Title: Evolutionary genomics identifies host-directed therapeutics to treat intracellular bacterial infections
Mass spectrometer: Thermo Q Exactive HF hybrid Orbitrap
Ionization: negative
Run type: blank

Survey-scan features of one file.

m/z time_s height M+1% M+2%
481.3309 315 6.8e5 33 34
658.2398 315 6.1e5 35 36
232.9244 315 3.7e5 - -
265.1480 316 1.3e6 16 5
339.1999 316 7.0e5 23 -
297.1529 316 4.6e5 21 -
685.2587 316 3.2e6 32 7
311.1688 316 1.1e6 19 -
325.1843 316 1.0e6 21 -
367.2441 316 9.4e5 19 39
830.3408 317 1.7e6 35 14
682.2842 317 1.2e6 33 8
802.5617 317 5.8e5 45 18
309.1741 317 3.4e5 - -
816.5779 317 7.5e5 44 13
668.2686 317 5.3e5 27 -
777.5498 318 4.0e5 - -
790.5621 318 1.3e6 45 -
776.5463 319 9.2e5 - -
695.2993 320 5.8e5 35 -
811.3641 321 7.3e5 44 -
773.3112 322 1.1e6 36 14
813.3796 323 5.1e5 - -
788.5458 325 4.1e5 41 -
301.7902 325 3.3e5 - -
757.3166 325 6.9e5 32 16
636.2785 326 2.2e7 29 6
699.2744 326 8.6e5 32 -
570.4857 328 4.0e5 37 -
787.5770 329 6.3e5 - -
961.6125 329 4.5e5 - -
896.5984 329 3.3e5 - -
491.3597 331 3.4e6 - -
293.1760 331 3.1e6 17 -
879.6092 331 1.8e6 50 14
814.5953 331 1.2e6 48 -
1564.2254 331 9.7e5 76 44
1550.2094 331 5.7e5 71 51
811.6215 331 2.7e7 46 13
797.6059 331 1.7e7 46 13
506.3777 331 2.2e6 - -
893.6250 331 1.7e6 44 17
810.6153 331 1.7e6 - -
559.3477 331 6.0e5 40 -
358.1512 331 5.3e5 26 -
464.3307 331 4.8e5 - -
507.3739 331 4.7e5 38 -
221.1543 331 4.5e5 - -
535.3862 331 3.6e5 43 -
310.2025 331 3.3e5 - -
794.6061 332 2.7e6 45 40
301.7902 332 7.5e5 - -
236.1052 332 4.9e5 - -
737.5833 332 4.8e5 - -
786.3038 332 4.6e5 29 -
492.3621 332 1.3e6 - -
449.3126 332 8.1e5 28 -
298.1300 332 4.1e5 - -
800.3194 332 3.7e5 - -
865.5933 332 3.4e5 - -
702.3659 333 7.0e5 37 -
803.2941 333 3.2e5 43 -
801.3435 333 5.5e5 33 -
785.3490 333 4.1e5 36 -
367.3581 336 6.6e6 29 -
635.4702 336 1.0e6 - -
657.5042 336 5.4e5 42 -
609.4478 336 3.9e5 51 38
636.4667 337 4.8e6 37 7
633.4921 337 1.9e6 40 9
529.4631 337 1.2e6 37 10
619.4765 337 1.1e6 39 10
687.4640 337 9.8e5 36 8
489.3954 337 6.8e5 32 -
632.4955 337 4.3e5 - -
552.3910 338 3.9e5 40 -
709.5534 340 3.8e6 39 11
791.5567 340 4.2e5 40 -
708.3363 341 3.5e5 31 -
722.5146 343 1.1e6 43 11
776.5826 343 4.0e5 - -
709.3139 344 3.4e5 - -
646.3194 344 7.4e5 34 12
1239.7764 347 3.1e5 49 -
1175.7771 347 1.8e6 75 39
792.5777 347 4.3e5 49 -
801.3428 348 5.4e5 44 -
516.4061 348 6.6e6 35 7
723.3305 348 1.1e6 45 -
1238.7730 348 5.3e5 - -
785.3486 348 4.1e5 - -
720.3562 348 3.9e5 - -
473.4001 349 8.5e7 36 6
519.4058 349 1.6e7 32 7
536.3962 349 3.9e6 38 11
947.8085 349 5.7e5 77 -
778.5614 349 3.5e5 - -
509.3768 349 4.1e6 35 32
533.4217 349 3.1e6 36 7
587.3937 349 4.6e5 - -
301.7907 350 6.3e5 - -
858.3719 351 5.7e5 47 -
821.5671 352 3.8e5 48 -
900.5970 352 3.8e5 55 -
804.5778 352 1.8e6 45 18
886.5812 352 3.7e5 47 -
818.5936 353 2.7e6 50 17
790.5417 356 3.3e5 - -
667.5161 356 6.5e5 43 -
740.5247 356 6.0e5 53 -
309.1742 356 4.7e5 - -
844.6090 357 4.1e6 53 17
830.5936 357 2.3e6 61 19
481.4265 357 1.5e6 45 -
367.3580 357 9.1e5 27 -
297.1530 357 6.7e5 - -
487.3797 357 5.7e5 47 -
543.4423 357 3.9e5 42 -
827.5941 357 3.8e5 - -
690.5091 357 3.8e5 37 -
693.3009 357 3.5e5 - -
710.5585 357 3.4e5 56 -
713.2902 357 1.1e7 35 9
283.2643 357 6.8e6 21 2
710.3157 357 3.1e6 38 8
686.2710 357 1.8e6 34 38
311.1688 357 1.8e6 18 6
265.1480 357 1.7e6 13 -
615.5400 357 1.6e6 38 13
766.5410 357 1.5e6 46 15
463.3285 357 1.4e6 34 -
367.2441 357 1.3e6 27 34
339.1998 357 9.8e5 19 -
301.7899 357 7.2e5 - -
449.3127 357 7.1e5 - -
232.9244 357 4.8e5 - -
331.2673 357 4.4e5 31 -
481.3308 357 4.4e5 34 -
596.5266 357 3.7e5 60 -
391.2888 358 1.4e7 26 3
377.2730 358 5.8e6 22 -
381.3739 358 5.1e6 24 5
325.1844 358 1.8e6 23 6
748.5300 358 1.6e6 39 13
696.2997 358 1.4e6 32 -
394.2630 358 9.6e5 25 -
587.5085 358 6.6e5 36 -
736.5749 358 5.1e5 50 -
353.2005 358 4.1e5 - -
433.3355 358 4.1e5 31 -
705.5547 358 4.1e5 61 -
701.5128 358 3.9e5 - -
445.2217 358 3.7e5 - -
666.5110 358 3.6e5 - -
465.4315 358 3.6e5 - -
311.2957 358 3.3e5 - -
713.6501 358 6.7e5 61 -
419.3200 358 4.8e5 26 -
788.5462 358 4.8e5 57 -
724.5300 358 4.4e5 63 -
673.4820 358 4.2e5 58 -
469.2662 358 3.4e5 - -
599.5016 358 3.4e5 53 -
716.5249 359 1.2e6 42 12
839.3952 360 5.9e5 33 -
572.4328 361 8.4e5 45 -
723.3309 361 1.0e6 29 10
841.4106 361 3.9e5 - -
801.3431 363 1.1e6 39 12
767.5442 364 6.2e5 31 -
785.3480 365 6.2e5 44 -
766.5407 365 1.3e6 - -
742.5407 366 4.7e5 55 -
727.3059 367 1.1e6 31 -
720.3358 367 3.4e5 34 -
664.3101 368 2.7e7 32 7
471.3846 369 4.6e5 41 -
301.7893 369 3.4e5 - -
621.4747 370 1.1e6 41 14
607.4591 370 6.2e5 - -
595.5429 371 1.7e6 40 10
571.4982 371 1.5e6 36 34
624.4491 371 6.3e5 44 -
598.5175 371 8.2e6 37 8
581.5272 371 1.0e6 37 10
619.5542 371 6.9e5 40 -
695.5053 371 4.9e5 49 -
578.5277 371 4.3e5 40 -
649.5145 371 3.6e5 43 -
724.5304 372 3.6e5 45 -
773.3116 372 5.2e5 31 -
829.3748 372 3.5e5 46 -
730.3975 373 4.6e5 42 -
804.6144 374 3.8e5 52 -
605.4801 376 5.6e5 - -
591.4641 377 4.1e5 37 12
608.4547 378 3.1e5 47 -
700.5301 382 2.2e6 36 11
794.2656 382 1.8e6 39 47
297.1529 382 4.8e5 17 -
801.2950 382 4.5e5 38 -
437.2911 382 3.9e5 - -
726.5459 382 3.6e5 55 -
395.3894 383 2.4e7 29 4
818.3104 383 4.6e6 32 7
821.2847 383 2.9e6 31 7
750.5457 383 1.7e6 46 13
727.6658 383 1.4e6 58 20
804.2944 383 1.3e6 37 -
339.1998 383 7.2e5 21 -
367.3582 383 5.0e5 - -
1154.6851 383 4.6e5 56 -
265.1480 383 1.1e6 13 -
736.3679 384 3.2e5 - -
477.3930 384 3.9e5 42 -
674.3505 385 7.8e5 - -
737.3458 386 3.4e5 - -
748.3881 389 3.9e5 44 13
829.3748 389 4.0e5 - -
751.3623 390 1.1e6 36 12
846.6246 392 4.4e5 - -
768.5564 398 5.8e5 52 -
695.5480 398 5.6e5 51 -
474.4037 399 8.6e5 - -
527.4477 399 5.7e5 - -
718.5402 399 3.2e5 54 -
519.4060 399 3.1e5 39 -
491.3598 399 1.8e6 - -
395.3893 399 9.7e5 29 -
367.3580 399 8.8e5 - -
529.4633 399 6.4e5 47 -
433.3357 399 5.7e5 - -
673.4821 399 4.9e5 - -
595.5430 399 4.3e5 - -
226.0540 399 4.2e5 - -
409.2446 399 4.0e5 - -
469.2660 399 3.5e5 - -
450.3155 399 3.3e5 - -
391.2888 399 2.4e7 24 3
741.3217 399 2.0e7 35 9
377.2730 399 9.2e6 22 2
724.3313 399 4.4e6 37 9
714.3025 399 4.2e6 32 48
505.3757 399 3.9e6 - -
325.1843 399 2.1e6 20 6
311.1687 399 2.1e6 25 5
265.1480 399 1.7e6 15 -
463.3285 399 1.7e6 30 7
367.2441 399 1.5e6 25 -
409.4052 399 1.4e6 27 -
721.3318 399 1.3e6 30 -
587.5086 399 1.1e6 43 -
705.5534 399 1.0e6 58 15
331.2674 399 7.4e5 - -
297.1529 399 6.9e5 - -
309.1743 399 5.9e5 - -
872.6397 399 5.0e5 38 -
353.2002 399 3.9e5 - -
481.3309 399 3.7e5 50 -
507.3754 399 3.5e5 - -
269.2487 399 3.3e5 - -
666.5110 399 3.3e5 62 -
738.3472 400 1.0e7 32 8
283.2642 400 8.4e6 20 3
301.7940 400 7.3e5 - -
311.2956 400 3.9e5 - -
473.4002 400 2.3e6 - -
615.5399 400 1.9e6 46 15
339.1998 400 1.2e6 20 -
752.5613 400 7.3e5 54 -
492.3624 400 6.0e5 - -
776.5616 400 3.8e5 - -
416.3102 400 3.8e5 - -
374.2735 400 3.4e5 - -
691.5390 400 3.3e5 - -
744.5563 401 6.5e6 46 13
506.3779 401 1.4e6 - -
449.3127 401 8.3e5 - -
419.3199 401 5.7e5 - -
381.3737 401 5.7e5 - -
369.2410 401 4.7e5 - -
819.6405 401 4.3e5 - -
788.5465 401 3.8e5 - -
459.3272 401 3.5e5 - -
826.3998 401 5.8e5 56 -
301.7892 401 5.5e5 - -
232.9244 401 4.0e5 - -
488.3784 402 5.9e5 28 -
812.3842 402 4.7e5 - -
751.3620 403 1.2e6 39 11
829.3745 403 1.1e6 35 -
813.3795 407 5.2e5 35 17
409.4051 408 3.4e5 36 -
694.3439 409 2.0e6 25 -
755.3370 410 1.1e6 36 11
692.3412 410 2.5e7 33 -
857.4056 413 4.0e5 41 -
921.2792 414 4.6e5 50 -
758.4283 414 3.7e5 43 -
677.5448 414 3.6e5 44 -
751.3621 414 3.3e5 36 -
626.5488 415 8.4e6 39 10
623.5743 415 1.9e6 45 12
609.5585 415 1.3e6 42 14
801.3428 415 6.5e5 38 -
723.5366 415 5.1e5 52 19
529.4633 415 6.7e6 40 8
599.5299 415 1.6e6 40 34
647.5872 415 5.9e5 46 -
918.3043 415 4.7e5 - -
606.5592 415 3.5e5 57 -
646.5656 415 3.5e5 - -
702.3822 428 1.2e6 41 -
623.5740 428 9.1e5 - -
232.9243 428 4.1e5 - -
822.6153 428 3.2e5 83 -
491.3596 429 1.7e6 - -
449.3126 429 7.0e5 - -
595.5426 429 4.9e5 - -
529.6761 429 4.7e5 - -
675.3906 429 4.1e5 51 -
369.2411 429 3.7e5 - -
581.5274 429 3.3e5 - -
780.5678 429 3.2e5 - -
292.1919 429 3.1e5 - -
529.4630 429 1.4e8 39 8
565.4400 429 1.9e6 45 35
301.7949 429 6.0e5 - -
841.4125 429 4.0e5 - -
228.0697 429 4.0e5 - -
473.4001 430 2.0e6 34 -
762.4036 430 8.5e5 39 -
857.4059 430 5.4e5 52 -
344.1355 430 3.3e5 - -
221.1542 430 3.1e5 - -
505.3756 430 3.7e6 39 7
293.1759 430 1.8e6 19 -
394.2629 430 1.4e6 33 -
779.3935 430 1.1e6 34 -
776.4185 430 1.1e6 46 -
472.2403 430 8.3e5 27 -
854.4314 430 4.2e5 - -
624.5777 430 4.0e5 - -
378.1536 430 3.3e5 - -
445.2601 430 3.2e5 - -
609.5580 431 6.2e5 - -
309.1730 431 3.3e5 - -
423.4210 431 9.3e6 31 5
301.7884 431 6.3e5 - -
519.4067 431 4.2e5 - -
673.4825 440 3.2e5 - -
367.2441 440 1.1e6 28 43
449.3126 440 7.0e5 34 -
820.6431 440 3.4e5 - -
527.4475 441 3.7e6 33 -
325.1843 441 1.9e6 23 7
339.1998 441 1.0e6 20 -
297.1530 441 7.0e5 - -
331.2674 441 6.3e5 - -
679.5530 441 6.0e5 45 -
464.3305 441 5.4e5 - -
312.1720 441 4.5e5 - -
395.3893 441 4.3e5 - -
373.0106 441 3.9e5 - -
819.6403 441 3.9e5 - -
623.5742 441 3.9e5 - -
381.3739 441 3.2e5 - -
740.6434 441 3.1e5 - -
519.4061 441 3.1e5 - -
769.3527 441 3.2e7 36 10
391.2888 441 2.0e7 23 3
377.2730 441 7.0e6 25 -
752.3625 441 6.1e6 43 9
742.3340 441 5.4e6 36 43
749.3627 441 2.1e6 29 -
265.1480 441 1.6e6 17 -
284.2676 441 1.1e6 19 -
419.3199 441 8.0e5 - -
474.4036 441 7.9e5 19 -
301.7952 441 7.0e5 - -
367.3581 441 6.3e5 31 -
492.3624 441 5.2e5 - -
615.5401 441 4.6e5 42 -
423.4211 441 4.4e5 - -
866.3408 441 3.6e5 82 -
269.2486 441 3.3e5 - -
691.5394 441 3.3e5 53 -
311.2957 441 3.1e5 - -
529.4631 442 2.4e7 40 8
766.3783 442 2.0e7 34 9
854.4311 442 8.0e5 37 -
433.3354 442 4.6e5 33 -
777.5935 442 4.0e5 63 -
665.5371 442 3.3e5 43 -
505.3756 442 3.2e6 36 -
705.5532 442 1.1e6 58 15
840.4162 442 6.2e5 - -
309.1741 442 4.7e5 - -
232.9244 442 4.3e5 - -
409.2449 442 3.6e5 - -
